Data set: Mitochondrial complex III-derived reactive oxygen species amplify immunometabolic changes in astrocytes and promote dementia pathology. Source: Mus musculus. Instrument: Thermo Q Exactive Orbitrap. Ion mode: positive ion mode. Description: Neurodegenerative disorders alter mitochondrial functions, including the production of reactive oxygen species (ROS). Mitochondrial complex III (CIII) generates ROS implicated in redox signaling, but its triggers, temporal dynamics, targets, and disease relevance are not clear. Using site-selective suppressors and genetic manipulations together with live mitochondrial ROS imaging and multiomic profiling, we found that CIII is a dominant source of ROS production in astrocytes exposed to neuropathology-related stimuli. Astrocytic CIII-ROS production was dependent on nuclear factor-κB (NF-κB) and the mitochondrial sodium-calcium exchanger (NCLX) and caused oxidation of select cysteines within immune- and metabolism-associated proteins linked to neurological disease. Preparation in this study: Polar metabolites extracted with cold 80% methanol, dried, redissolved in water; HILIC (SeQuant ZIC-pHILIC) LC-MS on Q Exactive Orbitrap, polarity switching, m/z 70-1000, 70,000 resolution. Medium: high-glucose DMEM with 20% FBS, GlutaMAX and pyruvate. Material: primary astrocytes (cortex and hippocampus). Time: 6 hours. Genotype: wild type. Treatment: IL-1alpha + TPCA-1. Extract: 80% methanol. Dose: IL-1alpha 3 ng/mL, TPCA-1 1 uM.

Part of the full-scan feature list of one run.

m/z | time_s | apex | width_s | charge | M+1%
134.027 | 721 | 4.6e4 | 15 | - | -
815.692 | 721 | 4.1e4 | 21 | - | -
236.089 | 721 | 4.0e4 | 5 | - | -
119.083 | 721 | 3.5e4 | 13 | - | -
375.043 | 722 | 2.4e5 | 7 | - | -
384.056 | 722 | 1.2e5 | 10 | - | -
414.075 | 722 | 1.2e5 | 7 | - | -
413.028 | 722 | 7.9e4 | 6 | - | -
285.120 | 722 | 5.2e4 | 15 | - | -
160.060 | 722 | 3.7e4 | 15 | - | -
759.571 | 722 | 3.4e4 | 16 | - | -
172.060 | 722 | 3.2e4 | 10 | - | -
564.097 | 724 | 3.9e5 | 10 | - | -
446.127 | 724 | 7.4e4 | 10 | - | -
106.086 | 724 | 6.7e4 | 65 | - | -
586.080 | 724 | 6.7e4 | 7 | - | -
797.110 | 724 | 3.6e4 | 6 | - | -
255.064 | 724 | 3.4e4 | 13 | - | -
183.061 | 725 | 1.6e5 | 51 | - | -
775.132 | 725 | 1.3e5 | 9 | - | -
468.182 | 725 | 7.9e4 | 13 | - | -
270.147 | 725 | 4.8e4 | 22 | - | -
172.116 | 725 | 4.8e4 | 44 | - | -
358.111 | 725 | 4.2e4 | 6 | - | -
461.033 | 725 | 3.8e4 | 6 | - | -
503.149 | 725 | 3.7e4 | 5 | - | -
519.126 | 726 | 3.2e5 | 12 | 1 | 18
395.108 | 726 | 2.3e5 | 10 | - | -
845.148 | 726 | 2.3e5 | 6 | 1 | 20
325.101 | 726 | 2.1e5 | 10 | - | -
195.016 | 726 | 1.6e5 | 12 | - | -
434.110 | 726 | 1.1e5 | 10 | - | -
867.130 | 726 | 8.8e4 | 6 | - | -
270.096 | 726 | 8.8e4 | 10 | - | -
136.048 | 726 | 6.8e4 | 15 | - | -
122.995 | 726 | 5.5e4 | 10 | - | -
202.107 | 726 | 4.9e4 | 197 | - | -
263.054 | 726 | 4.3e4 | 20 | - | -
264.047 | 726 | 4.3e4 | 32 | - | -
427.037 | 726 | 3.7e4 | 6 | - | -
340.123 | 726 | 3.4e4 | 10 | - | -
213.040 | 727 | 4.3e5 | 11 | - | -
216.014 | 727 | 3.8e5 | 15 | - | -
639.071 | 727 | 2.8e5 | 10 | 1 | 16
656.096 | 727 | 2.4e5 | 9 | - | -
788.614 | 727 | 1.6e5 | 68 | - | -
483.045 | 727 | 1.4e5 | 10 | - | -
782.567 | 727 | 1.3e5 | 70 | - | -
250.092 | 727 | 1.2e5 | 12 | - | -
811.602 | 727 | 1.1e5 | 31 | - | -
850.106 | 727 | 1.1e5 | 9 | - | -
343.112 | 727 | 1.1e5 | 7 | - | -
249.998 | 727 | 9.4e4 | 13 | - | -
207.078 | 727 | 9.0e4 | 46 | - | -
315.079 | 727 | 8.7e4 | 11 | - | -
248.169 | 727 | 5.4e4 | 76 | - | -
405.067 | 727 | 5.2e4 | 7 | - | -
467.042 | 727 | 4.9e4 | 10 | - | -
730.160 | 727 | 4.2e4 | 5 | - | -
123.979 | 727 | 4.1e4 | 10 | - | -
746.567 | 727 | 3.8e4 | 16 | - | -
416.116 | 727 | 3.6e4 | 7 | - | -
257.041 | 727 | 3.5e4 | 7 | - | -
161.117 | 727 | 3.4e4 | 43 | - | -
114.066 | 729 | 4.6e5 | 23 | - | -
290.020 | 729 | 4.0e5 | 12 | - | -
316.065 | 729 | 9.9e4 | 12 | - | -
275.038 | 729 | 7.8e4 | 10 | - | -
704.576 | 729 | 7.7e4 | 59 | - | -
510.026 | 729 | 6.4e4 | 13 | - | -
787.665 | 729 | 6.3e4 | 27 | - | -
661.053 | 729 | 5.2e4 | 9 | - | -
380.166 | 729 | 5.2e4 | 9 | - | -
836.613 | 729 | 5.1e4 | 21 | - | -
203.183 | 729 | 4.8e4 | 186 | - | -
262.139 | 729 | 4.1e4 | 10 | - | -
300.143 | 729 | 3.6e4 | 7 | - | -
224.087 | 729 | 3.2e4 | 9 | - | -
826.188 | 730 | 1.3e5 | 9 | - | -
237.996 | 730 | 1.0e5 | 15 | - | -
112.050 | 730 | 1.0e5 | 27 | - | -
263.087 | 730 | 9.7e4 | 12 | - | -
304.161 | 730 | 4.6e4 | 11 | - | -
325.042 | 730 | 4.5e4 | 12 | - | -
312.002 | 730 | 4.4e4 | 10 | - | -
763.597 | 730 | 3.4e4 | 15 | - | -
151.061 | 730 | 3.4e4 | 15 | - | -
324.128 | 731 | 2.5e5 | 10 | 1 | 14
814.685 | 731 | 7.9e4 | 29 | - | -
535.094 | 731 | 7.4e4 | 10 | - | -
960.141 | 731 | 4.7e4 | 7 | - | -
285.069 | 731 | 4.3e4 | 5 | - | -
736.574 | 731 | 4.2e4 | 37 | - | -
263.123 | 732 | 3.7e5 | 9 | - | -
841.104 | 732 | 1.7e5 | 10 | 1 | 25
450.018 | 732 | 9.1e4 | 22 | - | -
314.084 | 732 | 7.3e4 | 12 | - | -
491.032 | 732 | 7.1e4 | 16 | - | -
306.075 | 732 | 5.0e4 | 12 | - | -
255.097 | 732 | 4.2e4 | 110 | - | -
271.035 | 733 | 1.6e5 | 7 | - | -
291.154 | 733 | 1.4e5 | 11 | - | -
616.044 | 733 | 1.2e5 | 10 | - | -
227.060 | 733 | 6.0e4 | 22 | - | -
351.040 | 733 | 4.7e4 | 10 | - | -
241.154 | 733 | 4.2e4 | 27 | - | -
128.143 | 733 | 3.7e4 | 10 | - | -
422.035 | 735 | 3.6e5 | 13 | 1 | 13
405.008 | 735 | 2.6e5 | 13 | - | -
381.149 | 735 | 1.2e5 | 10 | - | -
652.052 | 735 | 9.5e4 | 7 | - | -
637.136 | 735 | 8.6e4 | 9 | - | -
296.097 | 735 | 6.0e4 | 10 | - | -
759.635 | 735 | 4.8e4 | 43 | - | -
646.043 | 735 | 4.0e4 | 5 | - | -
338.075 | 736 | 3.1e5 | 13 | - | -
411.160 | 736 | 1.4e5 | 14 | - | -
293.097 | 736 | 1.3e5 | 15 | - | -
749.106 | 736 | 9.7e4 | 9 | - | -
288.064 | 736 | 4.8e4 | 7 | - | -
203.048 | 737 | 2.4e5 | 9 | - | -
262.038 | 737 | 1.1e5 | 15 | - | -
166.107 | 737 | 6.6e4 | 152 | - | -
241.227 | 737 | 3.9e4 | 228 | - | -
706.064 | 738 | 3.5e5 | 10 | 1 | 23
221.076 | 738 | 2.3e5 | 11 | - | -
150.079 | 738 | 8.2e4 | 17 | - | -
241.048 | 738 | 8.1e4 | 8 | - | -
253.008 | 738 | 7.9e4 | 6 | - | -
184.048 | 738 | 7.4e4 | 15 | - | -
171.005 | 738 | 6.6e4 | 5 | - | -
730.008 | 738 | 5.1e4 | 6 | - | -
250.037 | 738 | 4.0e4 | 6 | - | -
160.060 | 738 | 3.9e4 | 48 | - | -
304.078 | 738 | 3.8e4 | 6 | - | -
385.127 | 738 | 3.6e4 | 11 | - | -
145.985 | 738 | 3.5e4 | 50 | - | -
292.102 | 740 | 3.6e5 | 8 | - | -
274.091 | 740 | 3.2e5 | 8 | - | -
231.026 | 740 | 2.9e5 | 12 | - | -
459.901 | 740 | 2.3e5 | 7 | - | -
127.039 | 740 | 1.8e5 | 12 | - | -
194.032 | 740 | 1.5e5 | 7 | - | -
349.053 | 740 | 1.4e5 | 13 | - | -
137.046 | 740 | 1.4e5 | 49 | - | -
182.081 | 740 | 1.3e5 | 19 | - | -
389.131 | 740 | 1.2e5 | 8 | - | -
248.052 | 740 | 1.0e5 | 19 | - | -
248.087 | 740 | 8.4e4 | 11 | - | -
222.001 | 740 | 7.9e4 | 33 | - | -
140.070 | 740 | 7.2e4 | 16 | - | -
302.980 | 740 | 6.4e4 | 22 | - | -
469.105 | 740 | 5.4e4 | 16 | - | -
108.044 | 740 | 4.8e4 | 93 | - | -
285.120 | 740 | 4.0e4 | 8 | - | -
248.031 | 740 | 3.6e4 | 34 | - | -
263.027 | 741 | 3.1e5 | 35 | 1 | 14
348.070 | 741 | 1.1e5 | 16 | - | -
247.047 | 741 | 1.1e5 | 52 | - | -
213.142 | 741 | 6.0e4 | 360 | - | -
250.047 | 741 | 5.1e4 | 12 | - | -
146.044 | 741 | 4.7e4 | 25 | - | -
133.049 | 741 | 4.2e4 | 6 | - | -
520.846 | 741 | 3.5e4 | 35 | - | -
899.824 | 742 | 6.6e4 | 18 | - | -
187.000 | 742 | 5.4e4 | 16 | - | -
210.133 | 742 | 5.0e4 | 58 | - | -
156.065 | 742 | 4.3e4 | 39 | - | -
150.055 | 742 | 3.7e4 | 45 | - | -
152.056 | 742 | 3.1e4 | 16 | - | -
300.983 | 743 | 4.4e5 | 23 | 1 | 13
294.937 | 743 | 2.9e5 | 14 | - | -
392.914 | 743 | 2.6e5 | 13 | - | -
311.964 | 743 | 2.3e5 | 12 | - | -
507.917 | 743 | 2.0e5 | 16 | - | -
409.941 | 743 | 2.0e5 | 16 | - | -
490.891 | 743 | 1.4e5 | 12 | - | -
605.894 | 743 | 1.3e5 | 12 | - | -
266.966 | 743 | 1.1e5 | 12 | - | -
588.867 | 743 | 9.7e4 | 13 | - | -
703.870 | 743 | 8.6e4 | 12 | - | -
801.847 | 743 | 8.3e4 | 10 | - | -
256.927 | 743 | 7.8e4 | 27 | - | -
322.992 | 743 | 7.3e4 | 12 | - | -
512.860 | 743 | 4.1e4 | 39 | - | -
498.877 | 743 | 3.9e4 | 29 | - | -
136.112 | 743 | 3.7e4 | 318 | - | -
536.806 | 743 | 3.3e4 | 12 | - | -
523.997 | 743 | 3.2e4 | 10 | - | -
213.987 | 744 | 1.7e5 | 11 | - | -
341.002 | 744 | 8.4e4 | 13 | - | -
634.782 | 744 | 8.1e4 | 35 | - | -
175.006 | 744 | 5.5e4 | 14 | - | -
686.844 | 744 | 5.1e4 | 11 | - | -
192.046 | 744 | 4.5e4 | 13 | - | -
228.232 | 744 | 4.2e4 | 122 | - | -
147.026 | 744 | 4.2e4 | 5 | - | -
302.922 | 744 | 3.7e4 | 23 | - | -
202.070 | 744 | 3.7e4 | 32 | - | -
891.693 | 744 | 3.3e4 | 17 | - | -
447.067 | 746 | 3.7e5 | 16 | 1 | 14
353.920 | 746 | 3.6e5 | 38 | - | -
653.785 | 746 | 2.9e5 | 24 | - | -
399.903 | 746 | 2.5e5 | 27 | - | -
417.859 | 746 | 2.4e5 | 28 | 1 | 42
316.906 | 746 | 9.4e4 | 18 | - | -
244.033 | 746 | 9.2e4 | 23 | - | -
417.926 | 746 | 8.8e4 | 25 | - | -
218.942 | 746 | 7.9e4 | 43 | - | -
222.957 | 746 | 3.6e4 | 22 | - | -
233.058 | 747 | 3.0e5 | 13 | - | -
573.819 | 747 | 2.5e5 | 32 | - | -
100.021 | 747 | 2.1e5 | 16 | - | -
395.876 | 747 | 1.5e5 | 25 | - | -
88.039 | 747 | 1.3e5 | 24 | - | -
396.860 | 747 | 8.9e4 | 34 | - | -
637.825 | 747 | 8.7e4 | 30 | - | -
337.892 | 747 | 7.5e4 | 30 | - | -
196.036 | 747 | 7.4e4 | 30 | - | -
475.842 | 747 | 6.3e4 | 21 | - | -
181.037 | 747 | 5.9e4 | 14 | - | -
252.053 | 747 | 5.7e4 | 19 | - | -
300.084 | 747 | 5.7e4 | 14 | - | -
259.956 | 747 | 4.0e4 | 19 | - | -
402.904 | 747 | 3.7e4 | 21 | - | -
191.066 | 748 | 4.0e5 | 18 | 1 | 10
155.010 | 748 | 3.1e5 | 27 | - | -
193.032 | 748 | 2.1e5 | 13 | - | -
150.039 | 748 | 1.4e5 | 18 | - | -
318.882 | 748 | 6.3e4 | 24 | - | -
194.048 | 748 | 4.6e4 | 25 | - | -
238.070 | 748 | 4.3e4 | 26 | - | -
205.004 | 748 | 3.9e4 | 19 | - | -
102.037 | 748 | 3.4e4 | 11 | - | -
165.066 | 748 | 3.3e4 | 106 | - | -
146.980 | 749 | 3.6e5 | 53 | - | -
556.792 | 749 | 2.0e5 | 28 | 1 | 14
636.758 | 749 | 1.0e5 | 24 | - | -
192.044 | 749 | 1.0e5 | 14 | - | -
418.856 | 749 | 9.7e4 | 28 | - | -
493.853 | 749 | 7.9e4 | 40 | - | -
172.037 | 749 | 7.0e4 | 25 | - | -
122.027 | 749 | 6.0e4 | 28 | - | -
158.096 | 749 | 5.7e4 | 360 | - | -
619.802 | 749 | 4.7e4 | 28 | - | -
338.889 | 749 | 4.7e4 | 23 | - | -
811.728 | 749 | 4.5e4 | 40 | - | -
554.816 | 749 | 4.2e4 | 44 | - | -
221.017 | 749 | 3.8e4 | 34 | - | -
192.016 | 749 | 3.6e4 | 8 | - | -
154.086 | 749 | 3.4e4 | 47 | - | -
620.798 | 750 | 1.6e5 | 28 | - | -
476.826 | 750 | 1.5e5 | 30 | - | -
97.028 | 750 | 7.9e4 | 23 | - | -
320.934 | 750 | 6.0e4 | 24 | - | -
205.118 | 750 | 5.1e4 | 11 | - | -
616.759 | 750 | 3.9e4 | 28 | - | -
170.011 | 750 | 3.6e4 | 11 | - | -
243.143 | 750 | 3.3e4 | 12 | - | -
658.740 | 752 | 1.7e5 | 34 | - | -
794.701 | 752 | 5.3e4 | 23 | - | -
112.039 | 752 | 4.5e4 | 90 | - | -
213.015 | 753 | 9.3e4 | 21 | - | -
205.154 | 753 | 3.5e4 | 19 | - | -
147.055 | 753 | 3.3e4 | 144 | - | -
531.863 | 754 | 1.1e5 | 42 | - | -
710.076 | 754 | 4.4e4 | 18 | - | -
81.033 | 754 | 3.7e4 | 66 | - | -
190.071 | 755 | 1.7e5 | 38 | - | -
242.641 | 755 | 1.4e5 | 17 | - | -
200.031 | 755 | 6.0e4 | 17 | - | -
260.052 | 756 | 2.4e5 | 15 | - | -
718.707 | 756 | 4.0e4 | 31 | - | -
125.090 | 756 | 3.2e4 | 195 | - | -
145.049 | 758 | 1.6e5 | 17 | - | -
514.836 | 758 | 1.2e5 | 37 | - | -
263.052 | 758 | 4.2e4 | 12 | - | -
135.048 | 758 | 3.1e4 | 28 | - | -
278.063 | 759 | 1.4e5 | 21 | - | -
120.966 | 759 | 5.3e4 | 43 | - | -
480.935 | 759 | 4.5e4 | 15 | - | -
284.052 | 759 | 4.1e4 | 16 | - | -
224.031 | 759 | 3.5e4 | 10 | - | -
220.081 | 760 | 7.0e4 | 18 | - | -
207.005 | 760 | 5.0e4 | 17 | - | -
333.085 | 760 | 4.4e4 | 43 | - | -
140.034 | 760 | 4.3e4 | 186 | - | -
441.110 | 760 | 4.3e4 | 11 | - | -
188.091 | 760 | 3.8e4 | 123 | - | -
422.881 | 761 | 5.0e4 | 35 | - | -
382.959 | 761 | 4.0e4 | 13 | - | -
206.066 | 761 | 3.5e4 | 13 | - | -
175.144 | 763 | 4.1e5 | 18 | 1 | 9
306.129 | 763 | 5.4e4 | 21 | - | -
154.049 | 763 | 4.2e4 | 63 | - | -
161.992 | 763 | 3.9e4 | 40 | - | -
283.018 | 764 | 2.0e5 | 22 | - | -
578.774 | 764 | 1.1e5 | 42 | - | -
109.028 | 764 | 5.9e4 | 16 | - | -
225.015 | 764 | 3.4e4 | 16 | - | -
828.257 | 764 | 3.2e4 | 7 | - | -
562.154 | 765 | 1.3e5 | 15 | 1 | 22
993.304 | 765 | 1.2e5 | 35 | - | -
993.905 | 765 | 1.0e5 | 41 | - | -
454.815 | 765 | 8.8e4 | 39 | - | -
994.106 | 765 | 7.8e4 | 30 | - | -
642.780 | 765 | 6.7e4 | 38 | - | -
306.118 | 765 | 5.9e4 | 12 | - | -
118.082 | 765 | 4.8e4 | 31 | - | -
444.863 | 765 | 3.4e4 | 24 | - | -
292.126 | 765 | 3.4e4 | 10 | - | -
993.705 | 766 | 1.8e5 | 30 | - | -
540.833 | 766 | 1.6e5 | 44 | - | -
313.111 | 766 | 1.3e5 | 12 | - | -
654.767 | 766 | 9.0e4 | 43 | - | -
261.036 | 767 | 3.5e5 | 20 | 1 | 7
993.505 | 767 | 1.3e5 | 37 | - | -
993.103 | 767 | 6.7e4 | 10 | - | -
706.981 | 767 | 5.8e4 | 10 | - | -
290.145 | 767 | 5.7e4 | 15 | - | -
414.895 | 767 | 5.3e4 | 43 | - | -
680.721 | 767 | 3.9e4 | 33 | - | -
262.139 | 769 | 5.5e4 | 15 | - | -
168.076 | 769 | 3.3e4 | 96 | - | -
145.097 | 770 | 5.8e4 | 43 | - | -
560.949 | 770 | 3.7e4 | 15 | - | -
367.134 | 771 | 8.4e4 | 17 | - | -
265.055 | 771 | 8.4e4 | 20 | - | -
562.815 | 771 | 5.5e4 | 22 | - | -
539.836 | 771 | 3.9e4 | 30 | - | -
558.802 | 771 | 3.8e4 | 14 | - | -
244.077 | 771 | 3.7e4 | 16 | - | -
304.161 | 771 | 3.6e4 | 14 | - | -
290.063 | 771 | 3.3e4 | 14 | - | -
142.948 | 772 | 4.3e5 | 24 | - | -
460.823 | 772 | 2.8e5 | 24 | - | -
358.875 | 772 | 2.3e5 | 27 | - | -
183.974 | 772 | 1.3e5 | 24 | - | -
338.901 | 772 | 7.6e4 | 24 | - | -
437.133 | 772 | 7.5e4 | 14 | - | -
219.005 | 772 | 6.3e4 | 14 | - | -
158.922 | 772 | 6.3e4 | 24 | - | -
536.820 | 772 | 5.8e4 | 21 | - | -
656.763 | 772 | 5.0e4 | 26 | - | -
557.859 | 772 | 4.9e4 | 24 | - | -
323.078 | 772 | 4.2e4 | 30 | - | -
440.839 | 772 | 3.9e4 | 36 | - | -
273.036 | 774 | 3.1e5 | 16 | 1 | 10
416.871 | 774 | 1.6e5 | 28 | - | -
379.915 | 774 | 7.4e4 | 27 | - | -
237.015 | 774 | 5.9e4 | 14 | - | -
276.155 | 774 | 3.8e4 | 12 | - | -
380.111 | 775 | 7.5e4 | 15 | - | -
482.805 | 775 | 4.1e4 | 16 | - | -
410.122 | 775 | 3.5e4 | 11 | - | -
460.866 | 775 | 3.2e4 | 20 | - | -
436.865 | 776 | 1.9e5 | 22 | - | -
313.029 | 776 | 1.2e5 | 14 | - | -
291.047 | 776 | 1.1e5 | 12 | - | -
456.839 | 776 | 5.2e4 | 48 | - | -
676.751 | 776 | 4.5e4 | 20 | - | -
476.798 | 776 | 4.3e4 | 21 | - | -
160.097 | 776 | 3.2e4 | 42 | - | -
262.906 | 777 | 8.3e4 | 20 | - | -
498.808 | 777 | 5.8e4 | 27 | - | -
118.082 | 777 | 5.5e4 | 15 | - | -
458.847 | 777 | 3.8e4 | 14 | - | -
240.924 | 779 | 1.8e5 | 24 | - | -
330.072 | 779 | 9.6e4 | 24 | - | -
303.047 | 779 | 5.9e4 | 31 | - | -
234.076 | 779 | 4.1e4 | 31 | - | -
308.076 | 779 | 3.8e4 | 28 | - | -
360.883 | 779 | 3.5e4 | 14 | - | -
503.891 | 780 | 7.4e4 | 10 | - | -
449.076 | 780 | 6.5e4 | 10 | - | -
380.857 | 780 | 5.7e4 | 16 | - | -
423.925 | 780 | 3.9e4 | 9 | - | -
332.095 | 780 | 3.6e4 | 9 | - | -
207.998 | 781 | 3.1e5 | 10 | - | -
419.176 | 781 | 1.0e5 | 16 | - | -
210.100 | 781 | 8.4e4 | 34 | - | -
525.873 | 781 | 4.1e4 | 9 | - | -
229.980 | 781 | 3.7e4 | 9 | - | -
292.102 | 782 | 1.8e5 | 14 | - | -
282.118 | 782 | 1.0e5 | 5 | - | -
118.082 | 782 | 4.9e4 | 26 | - | -
133.105 | 782 | 4.5e4 | 141 | - | -
159.076 | 782 | 4.2e4 | 81 | - | -
220.009 | 782 | 3.2e4 | 7 | - | -
171.076 | 784 | 3.5e5 | 17 | - | -
198.027 | 784 | 2.5e5 | 14 | - | -
249.108 | 784 | 2.3e5 | 6 | - | -
180.086 | 784 | 2.0e5 | 5 | - | -
126.022 | 784 | 1.2e5 | 6 | - | -
306.129 | 784 | 8.5e4 | 5 | - | -
921.878 | 784 | 6.6e4 | 16 | - | -
280.138 | 784 | 6.1e4 | 7 | - | -
218.113 | 784 | 5.1e4 | 15 | - | -
298.096 | 784 | 4.6e4 | 9 | - | -
181.014 | 784 | 4.5e4 | 44 | - | -
